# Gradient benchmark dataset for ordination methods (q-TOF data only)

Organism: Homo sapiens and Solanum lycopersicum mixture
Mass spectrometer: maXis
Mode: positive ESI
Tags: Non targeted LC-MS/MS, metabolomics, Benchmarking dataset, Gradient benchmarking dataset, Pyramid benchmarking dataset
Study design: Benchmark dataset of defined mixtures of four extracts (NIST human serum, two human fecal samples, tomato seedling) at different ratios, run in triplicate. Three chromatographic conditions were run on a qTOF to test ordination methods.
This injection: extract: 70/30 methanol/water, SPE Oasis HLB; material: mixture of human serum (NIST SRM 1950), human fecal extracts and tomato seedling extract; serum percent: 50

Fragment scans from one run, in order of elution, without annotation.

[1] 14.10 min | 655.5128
	106.0485 = 0.334
	135.1127 = 0.123
	145.0594 = 0.768
	163.0706 = 0.190
	233.2263 = 0.461
	251.2338 = 0.567
	252.2386 = 0.171
	280.2627 = 1.000
	281.2657 = 0.234
	308.2573 = 0.593
	309.2619 = 0.194
	326.2648 = 0.232
	395.2910 = 0.409
	413.3011 = 0.265

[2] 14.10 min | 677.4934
	128.0336 = 0.161
	348.2429 = 0.200
	435.2867 = 1.000
	436.2827 = 0.224
	493.2490 = 0.244
	495.2663 = 0.242
	511.2576 = 0.237
	549.3080 = 0.250
	551.3306 = 0.098
	590.4733 = 0.876
	591.4819 = 0.282
	605.3782 = 0.310
	659.4995 = 0.225
	661.4382 = 0.193

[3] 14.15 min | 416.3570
	119.0845 = 0.043
	123.0784 = 0.074
	150.0672 = 0.183
	151.0739 = 1.000
	152.0782 = 0.150
	177.0907 = 0.072
	191.1056 = 0.294

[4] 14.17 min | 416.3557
	123.0796 = 0.045
	150.0659 = 0.168
	151.0742 = 1.000
	152.0796 = 0.125
	177.0910 = 0.046
	191.1061 = 0.208

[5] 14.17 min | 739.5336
	119.0813 = 0.209
	359.2599 = 0.148
	391.2023 = 0.095
	461.2872 = 1.000
	462.2919 = 0.395
	463.2841 = 0.091
	535.3083 = 0.094
	551.3312 = 0.140
	567.3179 = 0.201
	591.3458 = 0.119
	623.3974 = 0.118
	624.3865 = 0.138
	637.5183 = 0.203
	647.4193 = 0.349

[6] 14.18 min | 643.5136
	132.0889 = 0.335
	323.2513 = 1.000
	324.2574 = 0.440
	479.2345 = 0.310
	587.5603 = 0.339
	641.5048 = 0.532

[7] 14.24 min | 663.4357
	327.0731 = 0.046
	383.1463 = 0.095
	439.2021 = 0.429
	440.2035 = 0.101
	495.2657 = 1.000
	496.2707 = 0.286
	497.2697 = 0.044
	551.3251 = 0.451
	552.3270 = 0.154
	607.3929 = 0.193
	608.3924 = 0.088

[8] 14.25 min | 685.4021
	99.0768 = 0.588
	123.0793 = 0.698
	137.1070 = 0.566
	147.1183 = 0.603
	149.0568 = 0.603
	154.0513 = 0.581
	283.1708 = 0.588
	291.2585 = 0.610
	575.5002 = 0.831
	669.4987 = 1.000
	683.4495 = 0.728
	683.5155 = 0.743

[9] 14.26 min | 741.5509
	148.9945 = 0.097
	363.2456 = 0.047
	511.2572 = 0.073
	597.4986 = 0.053
	598.4868 = 0.102
	625.3929 = 0.075
	695.4545 = 0.054
	739.5357 = 0.125
	741.5601 = 1.000

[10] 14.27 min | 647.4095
	223.0870 = 0.069
	367.1086 = 0.076
	423.1689 = 0.068
	424.1798 = 0.064
	427.1728 = 0.057
	479.2339 = 0.296
	480.2439 = 0.134
	481.2094 = 0.052
	535.2977 = 1.000
	536.3007 = 0.297
	537.2751 = 0.151
	591.3585 = 0.981
	592.3681 = 0.194
	644.5387 = 0.110

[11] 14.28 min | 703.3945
	293.0986 = 0.073
	301.2540 = 0.082
	483.2336 = 0.174
	631.3187 = 0.083
	642.5250 = 0.052
	645.3716 = 0.210
	671.2899 = 0.056
	671.3812 = 1.000
	672.3825 = 0.330
	673.3751 = 0.101
	685.3867 = 0.160
	686.4136 = 0.061
	701.4328 = 0.451
	701.5292 = 0.054

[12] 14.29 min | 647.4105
	367.1079 = 0.056
	423.1723 = 0.139
	424.1754 = 0.064
	479.2351 = 0.473
	480.2394 = 0.156
	535.2985 = 1.000
	536.3024 = 0.394
	537.3013 = 0.077
	591.2380 = 0.040
	591.3589 = 0.931
	592.3641 = 0.329
	593.3634 = 0.110

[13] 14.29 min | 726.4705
	479.2380 = 0.104
	495.2661 = 0.109
	496.2780 = 0.109
	535.2952 = 0.226
	551.3158 = 0.113
	591.3553 = 0.376
	592.3666 = 0.224
	597.4880 = 0.117
	598.4877 = 0.148
	607.3891 = 0.093
	647.4196 = 1.000
	648.4237 = 0.588
	685.4305 = 0.479
	686.4385 = 0.253

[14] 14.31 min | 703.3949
	360.2419 = 0.059
	483.2218 = 0.139
	631.3145 = 0.076
	645.3629 = 0.143
	646.3707 = 0.071
	671.3820 = 1.000
	672.3835 = 0.378
	673.3848 = 0.097
	685.4042 = 0.095
	701.4365 = 0.160

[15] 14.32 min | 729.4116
	195.1424 = 0.028
	427.2532 = 0.035
	535.2946 = 0.086
	591.3625 = 0.135
	592.3615 = 0.086
	647.4216 = 0.267
	648.4249 = 0.274
	649.4394 = 0.067
	683.4143 = 0.073
	684.4160 = 0.045
	685.4327 = 0.189
	686.4366 = 0.092
	687.4333 = 0.055
	729.4201 = 1.000

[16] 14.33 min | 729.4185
	151.1474 = 0.044
	193.0789 = 0.041
	536.2995 = 0.056
	591.3531 = 0.138
	592.3646 = 0.107
	593.3651 = 0.056
	647.4185 = 0.248
	648.4241 = 0.224
	649.4247 = 0.047
	683.4291 = 0.108
	685.4354 = 0.257
	686.4364 = 0.203
	687.4327 = 0.063
	729.4257 = 1.000

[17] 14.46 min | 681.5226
	113.0599 = 0.394
	321.2854 = 0.500
	401.2771 = 0.411
	439.2044 = 1.000
	493.2479 = 0.512
	495.2683 = 0.541
	511.2659 = 0.366
	549.3135 = 0.370
	551.3293 = 0.651
	607.3914 = 0.952
	608.3956 = 0.537
	679.4554 = 0.407
	679.4995 = 0.594
	679.5417 = 0.382

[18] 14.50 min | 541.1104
	197.0837 = 0.060
	256.2599 = 0.195
	257.2634 = 0.081
	282.2791 = 0.083
	283.2678 = 0.156
	284.2917 = 0.135
	299.0602 = 0.059
	300.2895 = 0.057
	301.0617 = 0.101
	302.0568 = 0.052
	309.1393 = 0.051
	311.2941 = 0.222
	312.3010 = 0.062
	541.1172 = 1.000

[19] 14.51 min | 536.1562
	149.0451 = 0.142
	167.0583 = 0.179
	225.0401 = 0.132
	239.0983 = 0.086
	281.0511 = 0.100
	282.0548 = 0.120
	282.2767 = 0.454
	299.0612 = 1.000
	300.0622 = 0.258
	301.0547 = 0.113
	344.9742 = 0.184
	359.0328 = 0.104
	363.7848 = 0.105
	415.0247 = 0.084

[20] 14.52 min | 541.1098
	109.0956 = 0.171
	167.0552 = 0.204
	197.0779 = 0.160
	224.0620 = 0.171
	237.1072 = 0.220
	256.2599 = 1.000
	274.2799 = 0.198
	283.2813 = 0.199
	284.2920 = 0.494
	300.0598 = 0.213
	301.0702 = 0.243
	311.2932 = 0.595
	312.2958 = 0.246
	346.9883 = 0.213

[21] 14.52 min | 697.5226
	95.0824 = 0.610
	123.0465 = 0.452
	179.0676 = 0.441
	201.0754 = 0.571
	279.2193 = 0.457
	335.2527 = 1.000
	365.1497 = 0.717
	366.2012 = 0.469
	491.2296 = 0.452
	535.2947 = 0.876
	591.3542 = 0.796
	623.3860 = 0.452
	647.4073 = 0.525
	695.5182 = 0.571

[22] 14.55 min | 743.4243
	89.0591 = 0.260
	148.9928 = 0.996
	237.0812 = 0.269
	485.2701 = 0.282
	536.2996 = 0.291
	583.3028 = 0.317
	591.3570 = 0.420
	619.4767 = 1.000
	620.4724 = 0.269
	683.4292 = 0.702
	684.4282 = 0.263
	702.4067 = 0.686
	741.4588 = 0.771
	741.5527 = 0.448

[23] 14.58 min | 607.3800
	223.1683 = 0.055
	249.1084 = 0.061
	279.1861 = 0.054
	281.1324 = 0.052
	327.0784 = 0.176
	383.1372 = 0.646
	439.1567 = 0.072
	439.1983 = 0.795
	440.2095 = 0.178
	495.2622 = 1.000
	496.2680 = 0.346
	497.2683 = 0.091
	551.3273 = 0.229
	552.3325 = 0.106

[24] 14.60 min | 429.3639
	135.1155 = 0.075
	136.0877 = 0.084
	139.0766 = 0.109
	149.0934 = 0.102
	163.1141 = 0.170
	164.0842 = 0.079
	165.0906 = 1.000
	175.1109 = 0.095
	177.0906 = 0.298
	191.1000 = 0.095
	203.1069 = 0.087
	205.1218 = 0.278
	219.1383 = 0.100
	427.3062 = 0.147

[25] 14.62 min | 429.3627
	136.0874 = 0.053
	137.0939 = 0.050
	149.0943 = 0.082
	163.1107 = 0.139
	164.0822 = 0.174
	165.0906 = 1.000
	166.0943 = 0.155
	175.1107 = 0.053
	177.0894 = 0.173
	187.1118 = 0.061
	191.1062 = 0.163
	201.1264 = 0.048
	205.1209 = 0.218
	219.1405 = 0.047

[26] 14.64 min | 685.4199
	213.1058 = 0.626
	277.1651 = 0.569
	307.1524 = 0.561
	523.2745 = 0.619
	683.5763 = 0.590
	683.6317 = 1.000

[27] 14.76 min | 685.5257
	195.0979 = 0.202
	303.2697 = 0.172
	321.2410 = 0.238
	323.2543 = 1.000
	385.2687 = 0.722
	386.2733 = 0.211
	402.2670 = 0.260
	623.4958 = 0.178
	624.4986 = 0.196
	625.5135 = 0.401
	626.5325 = 0.286
	682.5115 = 0.250
	683.4081 = 0.215
	683.5256 = 0.778

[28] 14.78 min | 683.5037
	303.2641 = 0.116
	321.2429 = 0.386
	322.2372 = 0.130
	323.2590 = 0.112
	385.2716 = 0.119
	401.2636 = 1.000
	402.2683 = 0.379
	403.2783 = 0.098
	496.2625 = 0.095
	608.3955 = 0.105
	623.4982 = 0.124
	625.5120 = 0.117
	681.4318 = 0.117
	681.5035 = 0.838

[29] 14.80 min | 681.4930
	401.2658 = 1.000
	402.2696 = 0.201
	403.2731 = 0.061

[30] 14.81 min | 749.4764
	125.0184 = 0.050
	148.9989 = 0.108
	205.0286 = 0.052
	401.2650 = 0.790
	402.2693 = 0.181
	599.3873 = 0.047
	681.5088 = 1.000
	682.5118 = 0.520
	683.5095 = 0.107
	709.3779 = 0.094
	747.4951 = 0.053

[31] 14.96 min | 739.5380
	195.0951 = 0.557
	215.0770 = 0.476
	377.2692 = 1.000
	384.1561 = 0.433
	403.2761 = 0.676
	737.4335 = 0.416
	737.5211 = 0.611

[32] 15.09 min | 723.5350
	121.0989 = 0.165
	293.1348 = 0.088
	321.1669 = 0.081
	361.2647 = 0.146
	445.2930 = 0.640
	446.2965 = 0.120
	495.2717 = 0.171
	551.3275 = 0.094
	607.3873 = 0.098
	685.3655 = 0.122
	685.4431 = 1.000
	686.4500 = 0.234
	721.5001 = 0.078
	721.5389 = 0.139

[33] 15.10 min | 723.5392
	361.2693 = 0.413
	362.2773 = 0.146
	445.2932 = 1.000
	446.2968 = 0.297
	495.2672 = 0.108
	549.3082 = 0.068
	551.3339 = 0.071
	607.3835 = 0.075
	662.4296 = 0.048
	664.4545 = 0.046
	664.5483 = 0.059
	685.4308 = 0.800
	686.4364 = 0.171
	721.5418 = 0.086

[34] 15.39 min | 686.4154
	137.0533 = 0.715
	181.0835 = 0.752
	195.0546 = 0.752
	209.0765 = 0.789
	241.1331 = 0.734
	253.1031 = 1.000
	255.1107 = 0.871
	617.5032 = 0.789

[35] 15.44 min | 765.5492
	101.0378 = 0.264
	123.1219 = 0.255
	379.1707 = 0.258
	403.2869 = 1.000
	404.2844 = 0.361
	699.5583 = 0.373
	705.5167 = 0.305
	705.5552 = 0.305

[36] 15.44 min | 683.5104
	123.0407 = 0.197
	191.1039 = 0.136
	195.0982 = 0.187
	207.0906 = 0.171
	211.0971 = 0.136
	295.1522 = 0.131
	326.1860 = 0.138
	401.2640 = 1.000
	402.2658 = 0.276
	403.2838 = 0.229
	404.2848 = 0.158
	495.2767 = 0.139
	496.2757 = 0.156

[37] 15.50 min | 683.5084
	125.0235 = 0.042
	401.2662 = 1.000
	402.2698 = 0.265
	403.2792 = 0.207

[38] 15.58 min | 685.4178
	125.0178 = 0.083
	401.2636 = 1.000
	402.2716 = 0.228
	630.3844 = 0.044
	683.5196 = 0.421

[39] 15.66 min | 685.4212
	137.0551 = 0.380
	301.1330 = 0.211
	401.2660 = 1.000
	402.2676 = 0.230
	495.2551 = 0.194
	629.3642 = 0.309
	683.4169 = 0.223
	683.5042 = 0.527

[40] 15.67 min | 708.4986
	439.2038 = 0.152
	495.2651 = 1.000
	496.2701 = 0.303
	497.2752 = 0.067
	551.3284 = 0.892
	552.3295 = 0.346
	553.3333 = 0.077
	607.3905 = 0.866
	608.3924 = 0.290
	609.3885 = 0.066
	663.4509 = 0.480
	664.4540 = 0.269
	665.4648 = 0.053

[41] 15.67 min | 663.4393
	181.0864 = 0.050
	383.1328 = 0.070
	439.2047 = 0.358
	440.2036 = 0.166
	495.2671 = 1.000
	496.2675 = 0.289
	551.3293 = 0.521
	552.3339 = 0.166
	553.3419 = 0.063
	607.3904 = 0.200
	608.3800 = 0.068
	660.5609 = 0.077

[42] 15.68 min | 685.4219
	685.4348 = 1.000

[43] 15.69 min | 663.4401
	383.1382 = 0.145
	439.2023 = 0.405
	440.2074 = 0.108
	495.2005 = 0.066
	495.2658 = 1.000
	496.2686 = 0.392
	497.2748 = 0.086
	551.3287 = 0.520
	552.3318 = 0.146
	607.3884 = 0.202
	608.4012 = 0.098

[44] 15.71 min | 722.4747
	495.2679 = 0.236
	496.2639 = 0.110
	551.3286 = 0.278
	552.3336 = 0.115
	607.3878 = 0.216
	608.3953 = 0.107
	663.4597 = 0.147
	664.4554 = 0.063
	685.3438 = 0.044
	685.4357 = 1.000
	686.4399 = 0.040

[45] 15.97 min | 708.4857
	439.2062 = 0.183
	495.2639 = 1.000
	496.2647 = 0.335
	497.2729 = 0.062
	551.3270 = 0.910
	552.3315 = 0.370
	553.3300 = 0.053
	607.3895 = 0.698
	608.3947 = 0.310
	609.3980 = 0.058
	663.4532 = 0.353
	664.4534 = 0.236
	665.4570 = 0.067

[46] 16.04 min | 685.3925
	195.0995 = 1.000
	211.0903 = 0.479
	683.5800 = 0.479

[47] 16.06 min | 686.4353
	195.0976 = 0.011
	339.1110 = 0.014
	686.4384 = 1.000

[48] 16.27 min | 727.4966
	377.2663 = 0.239
	378.2731 = 0.082
	659.5226 = 0.345
	660.5251 = 0.122
	685.4346 = 1.000
	686.4400 = 0.438
	687.4417 = 0.157

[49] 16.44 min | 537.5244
	123.0417 = 0.051
	225.0704 = 0.070
	237.0759 = 0.040
	256.2622 = 0.130
	281.2937 = 0.288
	282.2202 = 0.049
	282.2803 = 1.000
	283.2837 = 0.253
	299.3054 = 0.196
	310.3105 = 0.043
	311.2884 = 0.135
	334.2096 = 0.045
	336.8022 = 0.042
	426.8026 = 0.050

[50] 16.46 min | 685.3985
	237.1038 = 1.000
	389.1424 = 0.896
	601.4636 = 0.954

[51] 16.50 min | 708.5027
	255.1154 = 0.049
	367.1761 = 0.066
	439.2054 = 0.249
	495.2664 = 0.875
	496.2666 = 0.284
	497.2682 = 0.089
	551.3309 = 1.000
	552.3314 = 0.273
	607.3918 = 0.715
	608.3915 = 0.219
	609.3892 = 0.055
	663.4562 = 0.426
	664.4578 = 0.269
	665.4669 = 0.054

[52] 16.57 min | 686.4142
	338.1643 = 0.860
	684.3690 = 1.000

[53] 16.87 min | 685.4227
	122.0678 = 0.018
	179.0695 = 0.020
	338.1689 = 0.018
	546.7219 = 0.019
	683.6375 = 0.016
	685.4316 = 1.000
